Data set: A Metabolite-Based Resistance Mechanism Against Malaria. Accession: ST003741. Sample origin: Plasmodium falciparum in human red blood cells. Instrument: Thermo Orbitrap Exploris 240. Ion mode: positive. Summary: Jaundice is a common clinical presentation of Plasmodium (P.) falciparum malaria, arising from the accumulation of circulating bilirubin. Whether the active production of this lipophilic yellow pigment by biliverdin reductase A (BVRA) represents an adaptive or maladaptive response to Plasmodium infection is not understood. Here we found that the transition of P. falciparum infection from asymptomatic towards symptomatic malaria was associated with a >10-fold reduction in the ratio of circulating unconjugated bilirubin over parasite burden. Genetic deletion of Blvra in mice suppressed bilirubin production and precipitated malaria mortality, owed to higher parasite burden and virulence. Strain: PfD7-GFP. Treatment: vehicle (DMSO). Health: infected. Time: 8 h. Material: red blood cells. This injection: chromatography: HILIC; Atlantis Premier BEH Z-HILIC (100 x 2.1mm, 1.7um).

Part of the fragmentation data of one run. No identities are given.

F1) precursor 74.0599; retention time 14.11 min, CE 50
46.0651 → 100, 74.0601 → 11

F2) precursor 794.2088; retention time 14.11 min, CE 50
99.7005 → 95, 118.9633 → 100, 124.8478 → 87, 132.5089 → 83, 524.1998 → 94

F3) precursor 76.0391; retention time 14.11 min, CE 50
50.3349 → 100

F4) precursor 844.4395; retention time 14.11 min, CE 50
514.2577 → 100

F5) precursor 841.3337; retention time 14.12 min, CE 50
479.2662 → 33, 524.2488 → 40, 536.2771 → 25, 553.3057 → 47, 636.3607 → 26, 637.3301 → 26
654.3584 → 100, 655.3635 → 31, 656.3719 → 32, 767.4403 → 55, 768.4347 → 44, 769.4486 → 26
772.4230 → 33, 772.9235 → 47, 773.4301 → 25, 775.4306 → 32, 806.4313 → 27, 839.4312 → 37

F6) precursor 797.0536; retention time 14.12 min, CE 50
467.1904 → 65, 553.3219 → 51, 654.3515 → 87, 767.4458 → 100, 772.9313 → 65, 797.0544 → 73

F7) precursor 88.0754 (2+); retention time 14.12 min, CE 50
41.3658 → 9, 41.6287 → 8, 41.7419 → 9, 43.0179 → 29, 43.0541 → 14, 46.7683 → 8
46.8457 → 9, 52.7808 → 9, 70.0651 → 65, 71.0494 → 9, 88.0757 → 100, 94.1873 → 10
119.0672 → 8, 166.9106 → 9

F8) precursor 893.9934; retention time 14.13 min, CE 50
832.4409 → 77, 876.2296 → 100

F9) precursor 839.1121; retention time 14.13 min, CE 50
110.0712 → 100, 186.8809 → 66, 207.7695 → 66, 207.7941 → 65

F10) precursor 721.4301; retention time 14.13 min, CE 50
418.1570 → 100, 484.2839 → 93

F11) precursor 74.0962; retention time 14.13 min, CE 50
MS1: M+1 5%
46.0650 → 10, 74.0964 → 100

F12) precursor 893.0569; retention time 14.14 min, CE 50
472.7963 → 89, 850.4089 → 100
